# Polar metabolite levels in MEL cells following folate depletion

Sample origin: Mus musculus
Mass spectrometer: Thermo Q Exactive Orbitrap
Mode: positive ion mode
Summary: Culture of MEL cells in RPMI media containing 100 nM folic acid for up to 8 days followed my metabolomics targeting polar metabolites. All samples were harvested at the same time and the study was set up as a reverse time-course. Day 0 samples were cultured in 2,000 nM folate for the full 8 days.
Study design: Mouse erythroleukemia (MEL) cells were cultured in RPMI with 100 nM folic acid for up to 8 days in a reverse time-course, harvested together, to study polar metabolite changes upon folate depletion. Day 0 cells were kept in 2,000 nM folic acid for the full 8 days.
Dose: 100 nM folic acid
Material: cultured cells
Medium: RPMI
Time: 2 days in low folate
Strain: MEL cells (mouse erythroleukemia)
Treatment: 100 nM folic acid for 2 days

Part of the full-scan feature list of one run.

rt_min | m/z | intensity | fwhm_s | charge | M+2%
6.04 | 345.132 | 9.4e4 | 11 | - | -
6.04 | 159.169 | 8.8e4 | 16 | - | -
6.04 | 286.212 | 8.4e4 | 4 | - | -
6.04 | 522.379 | 7.9e4 | 6 | - | -
6.04 | 421.335 | 7.8e4 | 6 | - | -
6.04 | 115.075 | 7.6e4 | 10 | - | -
6.07 | 269.088 | 1.8e5 | 20 | - | -
6.07 | 162.021 | 1.5e5 | 10 | - | -
6.07 | 237.196 | 1.4e5 | 69 | - | -
6.07 | 162.062 | 1.3e5 | 6 | - | -
6.07 | 291.070 | 9.3e4 | 11 | - | -
6.07 | 731.541 | 9.0e4 | 6 | - | -
6.07 | 143.082 | 8.4e4 | 11 | - | -
6.07 | 154.097 | 8.3e4 | 10 | - | -
6.07 | 425.301 | 7.2e4 | 13 | - | -
6.09 | 137.046 | 3.3e5 | 26 | - | -
6.09 | 304.150 | 1.4e5 | 13 | - | -
6.09 | 158.118 | 1.1e5 | 46 | - | -
6.09 | 86.098 | 1.0e5 | 7 | - | -
6.09 | 132.061 | 8.4e4 | 9 | - | -
6.09 | 203.183 | 6.8e4 | 11 | - | -
6.09 | 350.192 | 6.6e4 | 11 | - | -
6.11 | 132.108 | 1.9e5 | 6 | - | -
6.11 | 201.087 | 8.4e4 | 16 | - | -
6.11 | 323.145 | 7.5e4 | 4 | - | -
6.11 | 328.223 | 6.9e4 | 11 | - | -
6.14 | 132.107 | 1.9e5 | 6 | - | -
6.14 | 118.082 | 7.5e4 | 7 | - | -
6.14 | 139.018 | 7.3e4 | 16 | - | -
6.16 | 356.279 | 9.0e4 | 8 | - | -
6.16 | 228.123 | 8.7e4 | 43 | - | -
6.16 | 185.092 | 7.6e4 | 9 | - | -
6.19 | 364.136 | 1.2e5 | 5 | - | -
6.19 | 155.107 | 7.5e4 | 23 | - | -
6.21 | 128.953 | 7.6e4 | 17 | - | -
6.21 | 117.139 | 6.9e4 | 13 | - | -
6.23 | 311.148 | 6.7e4 | 75 | - | -
6.23 | 155.054 | 6.7e4 | 13 | - | -
6.28 | 218.113 | 3.2e5 | 36 | - | -
6.28 | 235.092 | 2.7e5 | 54 | - | -
6.28 | 620.436 | 1.1e5 | 50 | - | -
6.28 | 151.056 | 9.0e4 | 19 | - | -
6.28 | 648.461 | 6.8e4 | 13 | - | -
6.28 | 190.035 | 6.7e4 | 11 | - | -
6.28 | 156.987 | 6.7e4 | 20 | - | -
6.31 | 112.087 | 2.8e5 | 7 | - | -
6.31 | 73.076 | 2.6e5 | 9 | - | -
6.31 | 140.082 | 1.5e5 | 4 | - | -
6.31 | 166.097 | 1.0e5 | 10 | - | -
6.31 | 246.133 | 9.8e4 | 55 | - | -
6.31 | 150.052 | 9.8e4 | 7 | - | -
6.31 | 165.113 | 9.7e4 | 22 | - | -
6.31 | 176.113 | 9.3e4 | 6 | - | -
6.31 | 246.145 | 6.9e4 | 14 | - | -
6.33 | 332.163 | 7.6e4 | 33 | - | -
6.35 | 189.074 | 3.0e5 | 20 | - | -
6.35 | 160.152 | 8.9e4 | 68 | - | -
6.38 | 206.100 | 5.3e5 | 22 | - | -
6.38 | 159.092 | 1.5e5 | 23 | - | -
6.38 | 151.058 | 1.2e5 | 17 | - | -
6.38 | 238.092 | 9.4e4 | 29 | - | -
6.38 | 150.064 | 9.3e4 | 16 | - | -
6.38 | 243.053 | 7.1e4 | 20 | - | -
6.40 | 383.399 | 6.2e5 | 56 | - | -
6.40 | 210.061 | 5.2e5 | 33 | - | -
6.40 | 162.112 | 2.3e5 | 19 | - | -
6.40 | 215.131 | 1.5e5 | 19 | - | -
6.40 | 140.044 | 1.5e5 | 20 | - | -
6.40 | 150.052 | 1.4e5 | 13 | - | -
6.40 | 156.065 | 1.1e5 | 22 | - | -
6.40 | 166.053 | 9.2e4 | 17 | - | -
6.40 | 166.107 | 7.3e4 | 20 | - | -
6.40 | 152.062 | 7.3e4 | 17 | - | -
6.40 | 719.576 | 7.1e4 | 9 | - | -
6.40 | 134.035 | 6.9e4 | 17 | - | -
6.40 | 215.016 | 6.8e4 | 23 | - | -
6.40 | 227.079 | 6.6e4 | 11 | - | -
6.43 | 199.107 | 5.4e5 | 22 | - | -
6.43 | 109.063 | 2.5e5 | 23 | - | -
6.43 | 182.190 | 2.2e5 | 32 | - | -
6.43 | 120.065 | 1.5e5 | 39 | - | -
6.43 | 146.060 | 7.4e4 | 14 | - | -
6.43 | 184.133 | 6.6e4 | 49 | - | -
6.45 | 158.068 | 6.9e5 | 22 | - | -
6.45 | 155.069 | 6.5e5 | 23 | - | -
6.45 | 104.053 | 3.6e5 | 23 | - | -
6.45 | 207.061 | 3.3e5 | 45 | - | -
6.45 | 264.155 | 1.9e5 | 53 | - | -
6.45 | 203.103 | 1.8e5 | 22 | - | -
6.45 | 426.187 | 1.7e5 | 12 | 1 | -
6.45 | 102.055 | 1.6e5 | 26 | - | -
6.45 | 157.071 | 1.5e5 | 22 | - | -
6.45 | 155.075 | 1.2e5 | 20 | - | -
6.45 | 241.079 | 1.0e5 | 27 | - | -
6.45 | 175.053 | 9.6e4 | 39 | - | -
6.45 | 193.054 | 8.6e4 | 26 | - | -
6.45 | 146.045 | 7.5e4 | 12 | - | -
6.45 | 570.457 | 7.2e4 | 16 | - | -
6.45 | 214.127 | 7.1e4 | 23 | - | -
6.45 | 448.991 | 6.7e4 | 29 | - | -
6.47 | 283.123 | 1.4e5 | 17 | - | -
6.47 | 146.027 | 7.7e4 | 39 | - | -
6.47 | 187.108 | 7.5e4 | 26 | - | -
6.52 | 148.043 | 2.9e5 | 23 | - | -
6.52 | 154.056 | 2.2e5 | 22 | - | -
6.52 | 162.998 | 1.2e5 | 66 | - | -
6.53 | 353.191 | 8.8e4 | 18 | - | -
6.55 | 365.172 | 3.6e5 | 16 | - | -
6.55 | 371.147 | 3.0e5 | 14 | - | -
6.55 | 377.162 | 2.7e5 | 13 | - | -
6.55 | 245.160 | 8.8e4 | 17 | - | -
6.57 | 384.403 | 1.9e5 | 56 | 1 | -
6.57 | 168.065 | 1.7e5 | 26 | - | -
6.57 | 465.169 | 1.0e5 | 11 | - | -
6.57 | 364.176 | 8.9e4 | 16 | - | -
6.59 | 138.055 | 6.6e5 | 22 | - | -
6.59 | 248.093 | 1.8e5 | 16 | - | -
6.59 | 325.160 | 1.6e5 | 16 | - | -
6.59 | 310.196 | 1.4e5 | 16 | - | -
6.59 | 230.083 | 1.2e5 | 19 | - | -
6.59 | 348.052 | 8.3e4 | 16 | - | -
6.59 | 292.155 | 8.2e4 | 17 | - | -
6.62 | 371.128 | 6.7e5 | 19 | 1 | -
6.62 | 260.053 | 6.3e5 | 19 | 1 | 7
6.62 | 144.065 | 5.2e5 | 20 | - | -
6.62 | 293.151 | 3.5e5 | 18 | - | -
6.62 | 126.055 | 2.3e5 | 22 | - | -
6.62 | 370.132 | 1.7e5 | 16 | - | -
6.62 | 116.126 | 1.3e5 | 107 | - | -
6.62 | 100.112 | 7.3e4 | 70 | - | -
6.62 | 337.141 | 6.6e4 | 13 | - | -
6.62 | 326.070 | 1.1e5 | 23 | - | -
6.64 | 73.076 | 7.0e4 | 14 | - | -
6.69 | 237.152 | 1.0e5 | 17 | - | -
6.69 | 112.087 | 7.9e4 | 17 | - | -
6.71 | 118.123 | 1.2e5 | 17 | - | -
6.74 | 236.149 | 9.3e5 | 17 | - | -
6.74 | 246.094 | 4.4e5 | 17 | 1 | -
6.74 | 185.184 | 1.7e5 | 111 | - | -
6.76 | 166.107 | 3.0e5 | 17 | - | -
6.76 | 90.091 | 1.5e5 | 19 | - | -
6.76 | 526.249 | 1.1e5 | 16 | 1 | -
6.83 | 178.122 | 2.9e5 | 23 | - | -
6.83 | 189.179 | 2.2e5 | 163 | - | -
6.83 | 197.114 | 1.2e5 | 17 | - | -
6.83 | 332.145 | 7.0e4 | 15 | - | -
6.86 | 190.012 | 1.9e5 | 17 | - | -
6.86 | 240.156 | 7.8e4 | 15 | - | -
6.86 | 286.212 | 7.3e4 | 67 | - | -
6.86 | 255.008 | 6.6e4 | 22 | - | -
6.91 | 203.139 | 1.6e5 | 19 | - | -
6.96 | 429.245 | 2.2e5 | 21 | 1 | -
6.96 | 128.953 | 1.4e5 | 34 | - | -
6.96 | 129.102 | 1.4e5 | 22 | - | -
6.96 | 234.982 | 1.3e5 | 79 | - | -
6.98 | 237.108 | 5.5e5 | 45 | 1 | -
6.98 | 156.149 | 3.1e5 | 264 | - | -
6.98 | 229.154 | 8.4e4 | 28 | - | -
6.98 | 214.634 | 6.9e4 | 10 | - | -
6.98 | 257.153 | 6.7e4 | 20 | - | -
6.98 | 245.149 | 6.6e4 | 45 | - | -
6.99 | 286.661 | 1.2e5 | 11 | 2 | -
7.01 | 168.077 | 2.2e5 | 18 | - | -
7.01 | 177.088 | 1.4e5 | 17 | - | -
7.03 | 158.154 | 7.2e5 | 25 | - | -
7.07 | 159.149 | 8.8e5 | 332 | - | -
7.07 | 158.165 | 8.7e5 | 363 | - | -
7.07 | 165.051 | 3.9e5 | 36 | - | -
7.07 | 280.150 | 2.5e5 | 12 | 1 | -
7.07 | 257.074 | 2.3e5 | 18 | - | -
7.07 | 198.087 | 9.7e4 | 15 | - | -
7.07 | 204.995 | 6.6e4 | 10 | - | -
7.11 | 166.072 | 8.6e5 | 15 | - | -
7.11 | 89.107 | 3.4e5 | 129 | - | -
7.11 | 245.233 | 1.7e5 | 27 | - | -
7.11 | 98.975 | 1.5e5 | 34 | - | -
7.11 | 230.006 | 1.1e5 | 33 | - | -
7.11 | 151.012 | 8.6e4 | 67 | - | -
7.11 | 142.035 | 7.6e4 | 36 | - | -
7.13 | 264.155 | 3.0e5 | 12 | - | -
7.15 | 140.002 | 8.5e5 | 34 | 1 | -
7.15 | 214.032 | 2.8e5 | 33 | - | -
7.15 | 147.168 | 2.1e5 | 29 | - | -
7.15 | 124.024 | 1.8e5 | 27 | - | -
7.15 | 158.012 | 1.6e5 | 26 | - | -
7.15 | 241.079 | 1.3e5 | 13 | - | -
7.15 | 273.048 | 1.3e5 | 16 | - | -
7.15 | 315.172 | 8.1e4 | 7 | 2 | -
7.16 | 307.122 | 2.2e5 | 10 | 1 | -
7.16 | 418.139 | 7.4e4 | 12 | - | -
7.18 | 129.139 | 1.5e5 | 35 | - | -
7.18 | 159.168 | 8.8e4 | 59 | - | -
7.18 | 263.146 | 8.6e4 | 12 | - | -
7.18 | 240.207 | 7.4e4 | 9 | - | -
7.18 | 154.134 | 6.8e4 | 39 | - | -
7.20 | 371.192 | 2.2e5 | 9 | - | -
7.20 | 360.977 | 8.4e4 | 59 | - | -
7.22 | 141.066 | 8.8e5 | 11 | - | -
7.22 | 248.112 | 5.4e5 | 14 | 1 | -
7.22 | 227.064 | 5.0e5 | 9 | - | -
